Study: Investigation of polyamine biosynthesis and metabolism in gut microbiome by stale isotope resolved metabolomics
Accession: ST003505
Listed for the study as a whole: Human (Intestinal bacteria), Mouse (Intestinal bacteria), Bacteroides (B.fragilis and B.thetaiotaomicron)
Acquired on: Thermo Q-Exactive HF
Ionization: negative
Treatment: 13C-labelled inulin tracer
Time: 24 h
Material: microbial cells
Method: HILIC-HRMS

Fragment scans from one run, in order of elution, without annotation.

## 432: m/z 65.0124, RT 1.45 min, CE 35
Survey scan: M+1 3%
m=63.9904;h=1 m=64.0046;h=2 m=65.0124;h=100

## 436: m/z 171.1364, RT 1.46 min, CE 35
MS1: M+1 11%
m=96.9577;h=1 m=127.0740;h=5 m=171.1365;h=100

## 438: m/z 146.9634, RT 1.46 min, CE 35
m=61.9863;h=100 m=68.9936;h=6

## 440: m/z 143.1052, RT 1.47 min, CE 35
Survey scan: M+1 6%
m=59.0118;h=1 m=71.0480;h=1 m=78.9974;h=1 m=79.1097;h=1 m=83.0115;h=1 m=99.0428;h=3 m=99.9235;h=9 m=100.9236;h=1 m=102.9972;h=1 m=143.1052;h=100

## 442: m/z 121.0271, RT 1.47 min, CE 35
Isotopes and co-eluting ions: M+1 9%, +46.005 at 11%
m=93.0323;h=100 m=94.0357;h=6 m=121.0271;h=45

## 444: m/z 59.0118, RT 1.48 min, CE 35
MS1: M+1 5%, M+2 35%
m=57.9734;h=1 m=59.0118;h=100

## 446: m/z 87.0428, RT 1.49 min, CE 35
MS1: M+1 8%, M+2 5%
m=59.9557;h=1 m=87.0428;h=100

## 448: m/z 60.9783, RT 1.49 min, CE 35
m=60.9910;h=100

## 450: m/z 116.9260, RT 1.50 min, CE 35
m=59.0117;h=1 m=60.9911;h=31 m=72.9675;h=10 m=73.0273;h=2 m=99.9234;h=16 m=100.9235;h=1 m=116.9261;h=100

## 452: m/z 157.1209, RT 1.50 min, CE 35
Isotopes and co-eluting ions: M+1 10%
m=97.0636;h=1 m=113.0584;h=1 m=157.1209;h=100

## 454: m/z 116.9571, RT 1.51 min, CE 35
m=59.0117;h=4 m=60.9910;h=100 m=72.9675;h=32 m=73.0272;h=10 m=99.9234;h=55 m=100.9234;h=4 m=116.9574;h=5

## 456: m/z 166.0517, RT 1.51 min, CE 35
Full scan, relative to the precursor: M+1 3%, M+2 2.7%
m=68.9936;h=100

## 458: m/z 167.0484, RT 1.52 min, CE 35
m=68.9936;h=100

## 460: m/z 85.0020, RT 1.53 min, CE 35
m=57.9913;h=3 m=85.0020;h=100

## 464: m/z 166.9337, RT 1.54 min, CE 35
m=68.9936;h=100

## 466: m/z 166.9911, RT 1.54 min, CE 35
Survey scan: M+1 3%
m=68.9936;h=100 m=166.9911;h=6

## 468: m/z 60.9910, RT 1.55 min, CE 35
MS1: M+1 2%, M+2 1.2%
m=60.9911;h=100

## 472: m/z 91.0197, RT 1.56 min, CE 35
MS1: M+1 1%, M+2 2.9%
m=59.9652;h=5 m=74.9885;h=100 m=75.9600;h=8 m=75.9882;h=4 m=91.0198;h=38

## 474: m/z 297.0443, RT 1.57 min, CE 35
m=92.9987;h=3 m=149.0070;h=94 m=150.0066;h=6 m=223.0258;h=6 m=264.9821;h=52 m=265.9832;h=10 m=281.0133;h=32 m=282.0122;h=6 m=282.9923;h=10 m=297.0444;h=100

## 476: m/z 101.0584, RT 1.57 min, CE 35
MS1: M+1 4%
m=56.9938;h=34 m=60.9910;h=12 m=61.9861;h=4 m=101.0585;h=100

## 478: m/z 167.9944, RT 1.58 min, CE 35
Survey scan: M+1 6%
m=68.9936;h=100 m=69.9969;h=3

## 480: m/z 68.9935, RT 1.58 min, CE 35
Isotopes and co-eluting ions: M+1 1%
m=50.0016;h=1 m=68.9936;h=100

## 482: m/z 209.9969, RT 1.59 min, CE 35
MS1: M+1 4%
m=68.9935;h=100 m=118.8871;h=16 m=166.0520;h=84 m=166.9918;h=38

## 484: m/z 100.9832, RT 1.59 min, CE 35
m=56.9938;h=100 m=60.9910;h=43 m=61.9862;h=3

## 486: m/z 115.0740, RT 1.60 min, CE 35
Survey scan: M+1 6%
m=59.0118;h=1 m=71.0117;h=14 m=71.0481;h=1 m=83.0116;h=27 m=115.0741;h=100

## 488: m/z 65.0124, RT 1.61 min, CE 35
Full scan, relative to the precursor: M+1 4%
m=63.9905;h=1 m=64.0046;h=2 m=65.0124;h=100

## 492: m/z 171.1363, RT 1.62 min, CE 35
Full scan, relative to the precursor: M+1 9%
m=96.9578;h=1 m=127.0740;h=6 m=171.1366;h=100

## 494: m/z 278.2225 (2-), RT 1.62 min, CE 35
m=127.0738;h=2 m=141.0893;h=1 m=181.1210;h=1 m=192.9870;h=1 m=195.1370;h=3 m=207.1367;h=1 m=221.1522;h=10 m=278.2224;h=100 m=413.3382;h=1 m=441.3710;h=1

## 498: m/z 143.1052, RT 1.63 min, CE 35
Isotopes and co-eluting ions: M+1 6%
m=59.0117;h=1 m=78.9976;h=1 m=83.0113;h=1 m=99.0429;h=2 m=99.9235;h=5 m=100.9233;h=1 m=126.0943;h=1 m=143.1053;h=100

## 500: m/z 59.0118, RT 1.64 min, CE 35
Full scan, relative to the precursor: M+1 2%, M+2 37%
m=57.9737;h=1 m=59.0118;h=100

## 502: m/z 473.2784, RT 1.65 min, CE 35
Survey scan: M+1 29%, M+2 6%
m=205.1572;h=5 m=267.1129;h=1 m=457.2468;h=2 m=458.2511;h=1 m=473.2787;h=100

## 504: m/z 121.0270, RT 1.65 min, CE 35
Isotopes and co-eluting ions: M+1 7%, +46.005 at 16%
m=93.0323;h=100 m=94.0355;h=5 m=121.0271;h=41

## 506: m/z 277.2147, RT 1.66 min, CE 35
m=71.0117;h=5 m=127.0738;h=3 m=141.0895;h=3 m=181.1213;h=3 m=195.1363;h=1 m=207.1362;h=3 m=221.1519;h=14 m=249.1829;h=1 m=275.1990;h=1 m=277.2147;h=100

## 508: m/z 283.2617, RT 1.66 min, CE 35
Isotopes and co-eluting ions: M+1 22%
m=283.1973;h=1 m=283.2618;h=100

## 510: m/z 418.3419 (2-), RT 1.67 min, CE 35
m=277.2147;h=15 m=279.2306;h=8 m=386.3342;h=7 m=386.8360;h=9 m=387.3416;h=33 m=387.8435;h=17 m=388.3491;h=18 m=409.3370;h=9 m=409.8373;h=4 m=418.3411;h=100

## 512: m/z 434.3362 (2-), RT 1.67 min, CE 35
m=78.9568;h=17 m=152.9933;h=38 m=171.1002;h=12 m=239.2355;h=10 m=277.2149;h=13 m=295.2254;h=12 m=425.3306;h=20 m=425.8326;h=13 m=426.3380;h=9 m=434.3361;h=100

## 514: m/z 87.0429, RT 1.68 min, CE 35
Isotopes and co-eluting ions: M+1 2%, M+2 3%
m=85.9974;h=4 m=86.0226;h=1 m=87.0063;h=2 m=87.0429;h=100

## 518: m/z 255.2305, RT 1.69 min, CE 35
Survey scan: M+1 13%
m=225.1832;h=1 m=253.2148;h=1 m=255.2305;h=100

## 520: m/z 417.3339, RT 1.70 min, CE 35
m=275.1996;h=6 m=277.2148;h=31 m=278.2193;h=8 m=279.2307;h=12 m=386.3339;h=38 m=386.8362;h=20 m=387.3413;h=34 m=408.3280;h=10 m=409.3373;h=8 m=417.3339;h=100

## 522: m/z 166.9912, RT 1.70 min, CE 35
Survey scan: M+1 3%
m=68.9936;h=100 m=166.9914;h=5

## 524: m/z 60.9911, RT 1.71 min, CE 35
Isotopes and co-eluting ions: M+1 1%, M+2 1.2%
m=60.9911;h=100

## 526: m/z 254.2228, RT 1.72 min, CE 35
m=71.0115;h=2 m=80.9143;h=1 m=127.0742;h=1 m=166.0520;h=2 m=169.1207;h=1 m=197.1523;h=2 m=211.1683;h=1 m=225.1835;h=6 m=237.2201;h=2 m=254.2227;h=100

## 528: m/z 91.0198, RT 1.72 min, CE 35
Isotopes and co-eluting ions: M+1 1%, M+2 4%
m=59.9653;h=5 m=74.9885;h=100 m=75.9599;h=7 m=75.9880;h=3 m=91.0197;h=36

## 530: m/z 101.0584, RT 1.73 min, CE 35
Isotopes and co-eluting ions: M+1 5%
m=56.9938;h=25 m=57.0323;h=1 m=60.9911;h=9 m=101.0585;h=100

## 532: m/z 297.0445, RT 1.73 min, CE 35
m=79.9550;h=9 m=149.0071;h=100 m=150.0070;h=8 m=223.0256;h=7 m=264.9822;h=57 m=265.9823;h=13 m=281.0135;h=33 m=282.0146;h=6 m=282.9925;h=11 m=297.0445;h=99

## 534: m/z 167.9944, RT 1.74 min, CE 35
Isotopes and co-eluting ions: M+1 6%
m=68.9936;h=100 m=69.9969;h=3

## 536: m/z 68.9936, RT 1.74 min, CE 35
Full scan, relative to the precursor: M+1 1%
m=68.0121;h=1 m=68.9936;h=100

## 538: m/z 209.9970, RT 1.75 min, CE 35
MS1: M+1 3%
m=52.0365;h=8 m=68.9936;h=100 m=77.0131;h=9 m=166.0515;h=16 m=166.9913;h=47 m=187.8271;h=11

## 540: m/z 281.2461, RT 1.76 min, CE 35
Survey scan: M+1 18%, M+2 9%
m=96.9576;h=1 m=281.2460;h=100

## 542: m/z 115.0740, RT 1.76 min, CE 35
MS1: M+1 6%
m=59.0117;h=2 m=66.9755;h=1 m=71.0116;h=13 m=83.0115;h=26 m=115.0740;h=100

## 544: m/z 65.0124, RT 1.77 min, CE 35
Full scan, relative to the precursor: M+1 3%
m=63.9906;h=1 m=64.0046;h=2 m=65.0124;h=100

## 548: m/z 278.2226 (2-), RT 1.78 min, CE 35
m=71.0115;h=1 m=127.0738;h=1 m=141.0894;h=1 m=181.1206;h=1 m=221.1524;h=9 m=235.1665;h=1 m=262.1562;h=2 m=262.6581;h=1 m=278.2224;h=100 m=441.3706;h=3

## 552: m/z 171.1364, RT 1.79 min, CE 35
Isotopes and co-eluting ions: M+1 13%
m=96.9576;h=1 m=127.0740;h=5 m=171.1364;h=100

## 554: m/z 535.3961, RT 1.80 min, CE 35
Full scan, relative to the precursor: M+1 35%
m=78.9568;h=4 m=96.9578;h=4 m=183.1000;h=5 m=473.2787;h=51 m=473.3950;h=5 m=474.2821;h=14 m=499.3748;h=5 m=517.3852;h=29 m=518.3889;h=4 m=535.3953;h=100

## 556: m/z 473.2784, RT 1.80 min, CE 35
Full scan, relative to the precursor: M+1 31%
m=78.9567;h=1 m=205.1572;h=5 m=267.1134;h=1 m=457.2475;h=2 m=458.2513;h=1 m=473.2787;h=100

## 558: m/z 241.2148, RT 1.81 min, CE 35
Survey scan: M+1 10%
m=79.9551;h=3 m=93.0154;h=1 m=149.0590;h=1 m=225.0225;h=3 m=229.0148;h=1 m=241.2148;h=100

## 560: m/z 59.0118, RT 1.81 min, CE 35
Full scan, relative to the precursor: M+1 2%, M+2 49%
m=57.9736;h=1 m=59.0118;h=100

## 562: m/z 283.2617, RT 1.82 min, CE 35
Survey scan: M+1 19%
m=282.2496;h=1 m=283.2618;h=100 m=283.3268;h=1

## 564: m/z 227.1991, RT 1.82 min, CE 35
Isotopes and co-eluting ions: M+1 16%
m=59.0116;h=1 m=68.9933;h=1 m=166.9913;h=1 m=227.1991;h=100

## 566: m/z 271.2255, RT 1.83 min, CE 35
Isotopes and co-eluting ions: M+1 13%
m=59.0118;h=6 m=141.0530;h=2 m=223.2041;h=3 m=225.2200;h=94 m=226.2233;h=12 m=253.2148;h=3 m=271.2255;h=100

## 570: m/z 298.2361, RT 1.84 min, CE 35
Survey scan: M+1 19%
m=149.0070;h=93 m=150.0067;h=55 m=151.0034;h=30 m=183.0100;h=24 m=253.2510;h=51 m=255.2301;h=100 m=265.9824;h=54 m=266.9795;h=45 m=282.0131;h=28 m=283.0131;h=23

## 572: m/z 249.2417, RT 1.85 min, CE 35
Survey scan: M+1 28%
m=73.0273;h=4 m=74.8953;h=1 m=75.0429;h=4 m=79.9549;h=1 m=137.0217;h=1 m=205.1573;h=10 m=206.1612;h=1 m=214.7793;h=1 m=227.2545;h=1 m=249.2416;h=100

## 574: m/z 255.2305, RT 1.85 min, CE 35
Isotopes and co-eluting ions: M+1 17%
m=255.2305;h=100

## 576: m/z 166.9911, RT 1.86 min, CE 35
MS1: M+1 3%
m=68.9936;h=100 m=166.9911;h=8

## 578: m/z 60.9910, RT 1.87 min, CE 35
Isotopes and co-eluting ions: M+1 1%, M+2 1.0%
m=59.9832;h=1 m=60.9910;h=100

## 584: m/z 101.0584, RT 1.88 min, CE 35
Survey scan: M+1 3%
m=56.9938;h=17 m=60.9910;h=7 m=101.0585;h=100

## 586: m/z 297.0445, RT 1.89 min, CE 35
m=79.9550;h=7 m=149.0071;h=84 m=150.0069;h=6 m=183.0095;h=23 m=255.2303;h=9 m=264.9820;h=46 m=265.9825;h=9 m=281.0133;h=27 m=282.9924;h=9 m=297.0444;h=100

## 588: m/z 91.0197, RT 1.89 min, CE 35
m=59.9652;h=5 m=74.9885;h=100 m=75.9599;h=9 m=75.9880;h=4 m=91.0198;h=40

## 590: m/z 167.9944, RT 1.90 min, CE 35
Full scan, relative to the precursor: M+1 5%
m=68.9936;h=100 m=69.9969;h=3

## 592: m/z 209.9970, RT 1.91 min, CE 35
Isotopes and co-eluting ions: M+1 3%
m=68.9935;h=100 m=104.9940;h=15 m=147.9180;h=12 m=166.0524;h=18 m=166.9909;h=52

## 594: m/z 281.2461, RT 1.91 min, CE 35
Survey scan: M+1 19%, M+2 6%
m=280.2337;h=2 m=280.7397;h=1 m=281.2461;h=100

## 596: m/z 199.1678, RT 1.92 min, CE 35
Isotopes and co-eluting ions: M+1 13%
m=199.1678;h=100

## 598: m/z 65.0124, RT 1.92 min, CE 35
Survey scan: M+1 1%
m=64.0046;h=2 m=65.0124;h=100

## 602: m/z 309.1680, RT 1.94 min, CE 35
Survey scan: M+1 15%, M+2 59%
m=96.9577;h=34 m=99.0064;h=100 m=151.0740;h=32 m=152.0818;h=33 m=167.1051;h=14 m=208.1080;h=21 m=209.1522;h=82 m=221.1886;h=48 m=265.1786;h=34 m=309.1706;h=93

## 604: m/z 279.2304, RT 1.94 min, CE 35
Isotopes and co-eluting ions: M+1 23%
m=59.0116;h=2 m=61.0184;h=1 m=96.9578;h=2 m=221.1523;h=1 m=233.1514;h=2 m=235.1669;h=1 m=279.2304;h=100

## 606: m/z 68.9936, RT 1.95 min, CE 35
m=50.0017;h=1 m=68.9936;h=100

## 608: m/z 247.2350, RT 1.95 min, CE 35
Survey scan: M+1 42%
m=79.9550;h=2 m=95.9499;h=1 m=96.9579;h=1 m=175.0744;h=1 m=183.9993;h=4 m=247.2350;h=100

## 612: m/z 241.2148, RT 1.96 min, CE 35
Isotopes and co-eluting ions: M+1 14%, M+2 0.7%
m=91.0195;h=1 m=224.0257;h=2 m=225.0228;h=16 m=226.0239;h=3 m=241.2148;h=100

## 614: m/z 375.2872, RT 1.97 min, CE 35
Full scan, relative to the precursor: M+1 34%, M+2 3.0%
m=115.0851;h=1 m=116.0692;h=2 m=129.1008;h=1 m=130.0849;h=4 m=164.0690;h=1 m=167.0800;h=1 m=185.1633;h=1 m=216.1366;h=1 m=228.1694;h=1 m=375.2872;h=100

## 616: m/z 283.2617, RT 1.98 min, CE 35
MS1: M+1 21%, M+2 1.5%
m=283.1972;h=1 m=283.2618;h=100

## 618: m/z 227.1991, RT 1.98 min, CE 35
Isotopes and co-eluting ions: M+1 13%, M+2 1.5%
m=227.1625;h=2 m=227.1991;h=100 m=227.2454;h=1

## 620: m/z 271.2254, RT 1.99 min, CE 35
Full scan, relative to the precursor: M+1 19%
m=59.0118;h=4 m=97.0634;h=2 m=141.0534;h=3 m=223.2041;h=3 m=225.2199;h=56 m=226.2234;h=7 m=253.2142;h=2 m=271.2254;h=100

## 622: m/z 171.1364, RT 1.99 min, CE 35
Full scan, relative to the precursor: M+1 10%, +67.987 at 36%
m=127.0738;h=3 m=171.1365;h=100

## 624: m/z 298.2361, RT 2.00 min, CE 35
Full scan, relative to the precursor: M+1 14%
m=79.9550;h=13 m=149.0069;h=58 m=150.0068;h=31 m=151.0040;h=13 m=183.0090;h=21 m=253.2509;h=33 m=255.2305;h=100 m=265.9824;h=37 m=266.9805;h=24 m=282.0140;h=19

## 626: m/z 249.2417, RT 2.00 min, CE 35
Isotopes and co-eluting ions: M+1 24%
m=73.0273;h=2 m=75.0431;h=2 m=108.0434;h=1 m=205.1572;h=9 m=206.1608;h=1 m=249.2417;h=100

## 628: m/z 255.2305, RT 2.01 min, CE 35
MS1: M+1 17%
m=255.2305;h=100

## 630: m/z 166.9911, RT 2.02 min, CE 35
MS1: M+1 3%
m=68.9936;h=100 m=166.9913;h=6

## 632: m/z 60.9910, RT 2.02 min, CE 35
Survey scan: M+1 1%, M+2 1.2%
m=60.9911;h=100

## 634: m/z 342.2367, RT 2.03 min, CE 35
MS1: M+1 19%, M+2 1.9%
m=59.0118;h=18 m=99.0064;h=15 m=116.0693;h=70 m=129.1009;h=13 m=130.0849;h=100 m=185.1634;h=34 m=211.1426;h=19 m=225.1584;h=17 m=298.2475;h=43 m=342.2366;h=86

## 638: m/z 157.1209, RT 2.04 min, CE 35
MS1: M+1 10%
m=157.1209;h=100

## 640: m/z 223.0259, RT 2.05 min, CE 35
m=74.9884;h=4 m=92.9989;h=4 m=149.0070;h=4 m=206.9948;h=2 m=223.0260;h=100

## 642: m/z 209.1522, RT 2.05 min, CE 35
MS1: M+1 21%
m=68.9934;h=6 m=97.0637;h=8 m=166.0505;h=1 m=166.9923;h=2 m=183.1729;h=2 m=209.1522;h=100

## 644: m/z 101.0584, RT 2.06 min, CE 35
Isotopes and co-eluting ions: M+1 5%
m=56.9938;h=7 m=60.9910;h=3 m=101.0585;h=100

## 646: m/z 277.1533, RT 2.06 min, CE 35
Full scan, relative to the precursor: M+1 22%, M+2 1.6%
m=91.0530;h=13 m=128.0328;h=4 m=129.1008;h=19 m=130.0849;h=75 m=141.1008;h=44 m=147.0427;h=4 m=164.0694;h=5 m=205.1577;h=3 m=216.1366;h=10 m=277.1533;h=100

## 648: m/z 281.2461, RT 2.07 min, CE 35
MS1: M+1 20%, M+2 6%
m=223.0258;h=2 m=281.2461;h=100

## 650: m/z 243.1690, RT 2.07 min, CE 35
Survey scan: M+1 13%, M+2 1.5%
m=82.0639;h=6 m=129.1009;h=10 m=130.0849;h=71 m=131.0885;h=4 m=181.1570;h=3 m=182.1518;h=7 m=199.1790;h=59 m=200.1824;h=6 m=226.1173;h=4 m=243.1690;h=100

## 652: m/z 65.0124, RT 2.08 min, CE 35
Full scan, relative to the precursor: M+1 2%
m=64.0045;h=1 m=65.0124;h=100

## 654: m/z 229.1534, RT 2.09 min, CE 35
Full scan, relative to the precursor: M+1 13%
m=115.0853;h=3 m=116.0693;h=36 m=129.1011;h=3 m=130.0850;h=15 m=141.0645;h=2 m=168.1370;h=3 m=185.0547;h=2 m=185.1634;h=55 m=186.1671;h=5 m=229.1534;h=100

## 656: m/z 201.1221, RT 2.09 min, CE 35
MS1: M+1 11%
m=59.0118;h=2 m=87.0540;h=4 m=88.0381;h=55 m=89.0414;h=2 m=129.1008;h=4 m=130.0849;h=15 m=140.1054;h=6 m=157.1321;h=47 m=158.1357;h=4 m=201.1221;h=100

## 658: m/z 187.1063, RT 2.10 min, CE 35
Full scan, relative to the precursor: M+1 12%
m=73.0385;h=4 m=74.0225;h=14 m=88.0381;h=13 m=116.0693;h=10 m=125.0948;h=16 m=126.0899;h=7 m=130.0848;h=19 m=143.1165;h=66 m=144.1203;h=6 m=187.1067;h=100
